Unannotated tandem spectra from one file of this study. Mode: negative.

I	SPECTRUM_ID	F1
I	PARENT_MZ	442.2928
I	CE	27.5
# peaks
61.9883 : 100.0
$$$$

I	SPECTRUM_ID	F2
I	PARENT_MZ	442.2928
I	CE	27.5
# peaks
61.9883 : 100.0
278.8571 : 1.0
$$$$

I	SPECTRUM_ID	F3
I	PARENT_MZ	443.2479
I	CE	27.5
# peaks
159.0847 : 3.4
359.1539 : 100.0
427.2168 : 50.6
443.2451 : 29.3
$$$$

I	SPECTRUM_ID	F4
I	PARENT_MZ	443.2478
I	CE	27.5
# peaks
159.0847 : 3.1
359.1538 : 100.0
427.2163 : 50.0
443.2480 : 25.0
$$$$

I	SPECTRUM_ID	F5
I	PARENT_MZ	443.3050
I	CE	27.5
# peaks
56.0717 : 5.6
59.0139 : 100.0
68.9162 : 6.7
69.8919 : 6.1
240.2266 : 6.8
405.1409 : 6.9
$$$$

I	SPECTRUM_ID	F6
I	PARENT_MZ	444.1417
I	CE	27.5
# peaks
59.0138 : 8.0
61.9883 : 100.0
323.1402 : 2.9
$$$$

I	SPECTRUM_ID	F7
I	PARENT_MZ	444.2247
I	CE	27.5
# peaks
59.0138 : 1.3
61.9883 : 100.0
$$$$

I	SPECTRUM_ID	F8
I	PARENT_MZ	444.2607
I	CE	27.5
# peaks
61.9883 : 100.0
199.1346 : 1.2
348.7754 : 1.0
381.2635 : 1.6
$$$$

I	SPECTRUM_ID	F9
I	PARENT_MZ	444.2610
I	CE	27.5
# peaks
61.9883 : 100.0
108.9376 : 1.4
175.9735 : 1.2
$$$$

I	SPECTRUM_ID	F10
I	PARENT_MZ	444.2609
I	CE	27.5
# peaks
61.9883 : 100.0
199.1348 : 2.2
381.2640 : 1.3
$$$$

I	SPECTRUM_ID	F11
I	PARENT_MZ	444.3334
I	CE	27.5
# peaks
50.6167 : 1.1
56.8738 : 1.1
60.2950 : 1.2
61.9883 : 100.0
65.1899 : 1.2
91.8442 : 1.2
95.7502 : 1.3
151.5464 : 1.2
169.5622 : 1.2
214.4673 : 1.4
272.2063 : 1.5
$$$$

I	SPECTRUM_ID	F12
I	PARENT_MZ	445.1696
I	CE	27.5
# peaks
59.0137 : 1.5
68.9957 : 65.6
112.9856 : 100.0
304.2723 : 1.1
$$$$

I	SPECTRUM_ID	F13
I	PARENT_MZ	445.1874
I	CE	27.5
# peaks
59.0138 : 100.0
$$$$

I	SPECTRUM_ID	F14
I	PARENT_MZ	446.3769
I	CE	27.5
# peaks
123.8629 : 1.1
162.0687 : 1.9
163.0766 : 27.0
182.9552 : 1.1
446.3770 : 100.0
$$$$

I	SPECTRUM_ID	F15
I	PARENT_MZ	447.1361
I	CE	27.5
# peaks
72.9932 : 2.4
75.0086 : 3.1
105.0193 : 100.0
447.1368 : 1.5
$$$$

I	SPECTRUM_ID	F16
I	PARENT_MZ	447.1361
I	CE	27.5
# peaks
72.9931 : 1.9
75.0087 : 2.6
105.0193 : 100.0
$$$$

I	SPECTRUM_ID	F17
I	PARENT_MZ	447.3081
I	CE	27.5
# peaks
59.0138 : 68.2
61.9883 : 100.0
152.9958 : 1.5
$$$$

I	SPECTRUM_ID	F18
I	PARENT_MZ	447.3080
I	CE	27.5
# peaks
59.0138 : 100.0
61.9883 : 94.7
152.9956 : 2.1
$$$$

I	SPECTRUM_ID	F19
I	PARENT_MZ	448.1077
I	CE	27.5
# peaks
79.9574 : 1.4
96.9600 : 100.0
448.1087 : 2.0
$$$$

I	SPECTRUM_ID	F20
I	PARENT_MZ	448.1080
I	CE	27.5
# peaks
79.9572 : 1.1
96.9601 : 100.0
448.1079 : 2.0
$$$$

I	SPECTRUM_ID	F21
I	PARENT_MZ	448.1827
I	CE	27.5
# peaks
59.0138 : 4.7
61.9883 : 100.0
$$$$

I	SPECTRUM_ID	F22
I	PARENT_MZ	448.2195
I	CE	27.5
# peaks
61.9883 : 100.0
140.5055 : 1.2
144.6778 : 1.1
152.9959 : 5.5
199.5329 : 1.0
$$$$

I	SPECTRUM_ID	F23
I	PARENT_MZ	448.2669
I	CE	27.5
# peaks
61.9883 : 100.0
197.1186 : 1.4
214.1450 : 17.8
385.2712 : 4.0
$$$$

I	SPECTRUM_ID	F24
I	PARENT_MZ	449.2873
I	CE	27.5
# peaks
61.9883 : 100.0
63.0032 : 1.0
78.9591 : 2.4
152.9954 : 8.1
449.2908 : 1.4
$$$$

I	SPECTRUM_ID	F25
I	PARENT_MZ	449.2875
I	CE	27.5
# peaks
61.9883 : 100.0
137.0246 : 4.1
152.9960 : 1.1
$$$$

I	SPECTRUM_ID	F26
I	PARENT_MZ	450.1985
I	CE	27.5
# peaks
59.0138 : 5.8
61.9883 : 100.0
390.2168 : 1.4
$$$$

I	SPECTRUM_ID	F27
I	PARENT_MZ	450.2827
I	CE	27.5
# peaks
61.9883 : 100.0
78.9592 : 2.6
152.9959 : 5.9
$$$$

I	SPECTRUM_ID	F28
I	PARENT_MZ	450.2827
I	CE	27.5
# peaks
61.9883 : 100.0
78.9589 : 1.1
152.9958 : 2.2
$$$$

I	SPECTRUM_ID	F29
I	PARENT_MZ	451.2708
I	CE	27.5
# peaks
59.0138 : 100.0
152.9952 : 1.2
205.9799 : 1.0
277.2169 : 7.3
279.2317 : 1.6
280.2365 : 2.1
329.7552 : 1.1
$$$$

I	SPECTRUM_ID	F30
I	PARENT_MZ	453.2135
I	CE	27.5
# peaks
121.0295 : 100.0
453.2140 : 1.8
$$$$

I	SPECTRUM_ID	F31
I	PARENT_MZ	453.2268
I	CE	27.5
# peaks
114.0277 : 3.4
139.1523 : 3.7
149.0828 : 3.2
330.6671 : 5.5
453.2271 : 100.0
$$$$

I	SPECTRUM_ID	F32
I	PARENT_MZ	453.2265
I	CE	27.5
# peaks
59.0138 : 3.3
74.0025 : 2.7
97.0108 : 3.1
255.2073 : 3.0
453.2269 : 100.0
$$$$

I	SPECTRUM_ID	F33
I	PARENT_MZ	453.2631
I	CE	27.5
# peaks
61.9883 : 100.0
93.0345 : 4.7
157.9349 : 2.5
173.0466 : 2.5
255.2338 : 4.0
279.2339 : 3.3
321.6711 : 3.0
326.0168 : 2.6
428.3524 : 2.4
453.2622 : 19.8
$$$$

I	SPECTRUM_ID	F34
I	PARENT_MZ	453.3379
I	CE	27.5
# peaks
453.3381 : 100.0
$$$$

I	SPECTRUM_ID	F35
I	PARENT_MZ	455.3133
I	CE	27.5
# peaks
61.9883 : 100.0
$$$$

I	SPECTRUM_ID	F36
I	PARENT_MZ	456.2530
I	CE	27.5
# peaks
105.0131 : 3.0
229.2554 : 3.0
420.2720 : 3.8
456.2533 : 100.0
$$$$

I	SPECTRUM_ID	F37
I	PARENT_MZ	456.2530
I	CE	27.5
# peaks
75.0949 : 3.2
82.0927 : 2.8
88.9731 : 3.1
94.0299 : 4.0
162.8390 : 9.9
183.9423 : 3.0
376.7139 : 3.3
420.2758 : 3.8
456.2525 : 100.0
$$$$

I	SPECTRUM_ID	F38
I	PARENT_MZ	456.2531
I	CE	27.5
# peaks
59.0138 : 9.7
61.0388 : 3.5
74.9634 : 3.7
192.7962 : 4.6
456.2519 : 100.0
$$$$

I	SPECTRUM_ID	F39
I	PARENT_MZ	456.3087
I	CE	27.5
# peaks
61.9883 : 100.0
$$$$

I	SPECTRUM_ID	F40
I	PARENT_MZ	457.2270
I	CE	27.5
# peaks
99.9257 : 4.4
100.9336 : 53.2
115.9207 : 100.0
116.9286 : 7.7
172.9549 : 5.9
283.2648 : 3.0
383.1882 : 1.1
439.2180 : 1.1
457.2272 : 40.4
$$$$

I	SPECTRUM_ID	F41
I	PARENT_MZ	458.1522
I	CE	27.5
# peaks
61.9883 : 100.0
$$$$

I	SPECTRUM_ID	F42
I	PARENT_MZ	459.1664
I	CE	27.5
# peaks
59.0138 : 100.0
$$$$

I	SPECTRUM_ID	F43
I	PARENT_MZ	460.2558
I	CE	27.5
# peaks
61.9883 : 100.0
267.1945 : 1.1
397.2600 : 6.6
$$$$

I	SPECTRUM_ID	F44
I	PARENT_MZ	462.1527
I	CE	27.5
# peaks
61.9883 : 100.0
113.0244 : 8.9
260.0935 : 3.5
$$$$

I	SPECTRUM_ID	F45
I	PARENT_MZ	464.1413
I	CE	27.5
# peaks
61.9883 : 100.0
146.0826 : 3.9
$$$$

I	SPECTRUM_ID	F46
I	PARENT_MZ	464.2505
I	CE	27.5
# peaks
61.9883 : 100.0
152.9960 : 1.2
$$$$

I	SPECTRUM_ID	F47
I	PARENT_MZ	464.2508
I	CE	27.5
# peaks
61.9883 : 100.0
152.9957 : 2.1
307.0907 : 1.1
322.1083 : 1.1
$$$$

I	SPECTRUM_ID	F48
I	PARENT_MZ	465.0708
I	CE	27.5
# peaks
79.9577 : 1.1
96.9601 : 100.0
$$$$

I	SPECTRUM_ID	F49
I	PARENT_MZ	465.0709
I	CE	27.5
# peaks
96.9600 : 100.0
$$$$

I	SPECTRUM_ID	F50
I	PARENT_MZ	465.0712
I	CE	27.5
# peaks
96.9600 : 100.0
$$$$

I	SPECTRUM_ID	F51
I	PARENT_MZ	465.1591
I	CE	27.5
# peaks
80.9424 : 1.0
91.0929 : 1.0
99.9259 : 9.6
100.9336 : 49.4
105.0461 : 1.1
114.9492 : 5.7
115.9207 : 100.0
116.9280 : 4.4
142.9442 : 70.2
169.9318 : 1.1
190.7776 : 1.0
219.9479 : 1.0
277.2182 : 13.5
$$$$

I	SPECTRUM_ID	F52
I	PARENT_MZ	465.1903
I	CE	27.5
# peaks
56.0064 : 2.9
106.0536 : 3.4
116.9591 : 3.3
279.7461 : 4.1
465.1904 : 100.0
$$$$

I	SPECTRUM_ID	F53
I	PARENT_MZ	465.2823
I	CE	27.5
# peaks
61.9883 : 100.0
152.9961 : 1.3
429.3008 : 1.3
$$$$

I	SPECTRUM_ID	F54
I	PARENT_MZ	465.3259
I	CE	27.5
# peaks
96.9601 : 10.0
152.9962 : 0.7
171.1029 : 1.5
377.7937 : 0.5
465.3263 : 100.0
$$$$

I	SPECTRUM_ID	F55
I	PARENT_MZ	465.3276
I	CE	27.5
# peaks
66.9490 : 0.5
78.9590 : 2.3
96.9600 : 7.3
125.0971 : 0.6
151.9256 : 0.5
152.9960 : 1.2
281.2493 : 2.3
282.2527 : 2.7
283.2549 : 6.6
403.2357 : 0.5
465.3277 : 100.0
$$$$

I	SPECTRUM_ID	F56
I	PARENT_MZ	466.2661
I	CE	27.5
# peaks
61.9883 : 100.0
78.9590 : 1.5
152.9957 : 6.1
$$$$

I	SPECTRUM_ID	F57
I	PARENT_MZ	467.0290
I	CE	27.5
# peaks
99.9260 : 9.7
100.9336 : 76.8
115.9207 : 100.0
116.9285 : 30.5
134.0376 : 16.6
142.9444 : 8.6
149.0612 : 13.0
168.9594 : 14.6
175.0401 : 10.9
178.0269 : 19.9
193.0507 : 71.0
210.9705 : 31.4
228.9808 : 37.4
261.9574 : 37.1
321.0975 : 19.5
387.0180 : 8.2
405.0290 : 64.2
437.0185 : 53.9
$$$$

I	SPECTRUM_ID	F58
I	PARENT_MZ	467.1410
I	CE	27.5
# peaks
85.0295 : 2.6
191.0563 : 100.0
$$$$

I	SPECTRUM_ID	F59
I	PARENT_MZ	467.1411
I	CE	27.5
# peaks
85.0292 : 2.5
191.0563 : 100.0
$$$$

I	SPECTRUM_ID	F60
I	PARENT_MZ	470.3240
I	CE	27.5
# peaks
59.0139 : 1.3
61.9883 : 100.0
170.0789 : 1.0
194.0832 : 1.4
$$$$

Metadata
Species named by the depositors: Coptis chinensis
Instrument: Q Exactive
Study: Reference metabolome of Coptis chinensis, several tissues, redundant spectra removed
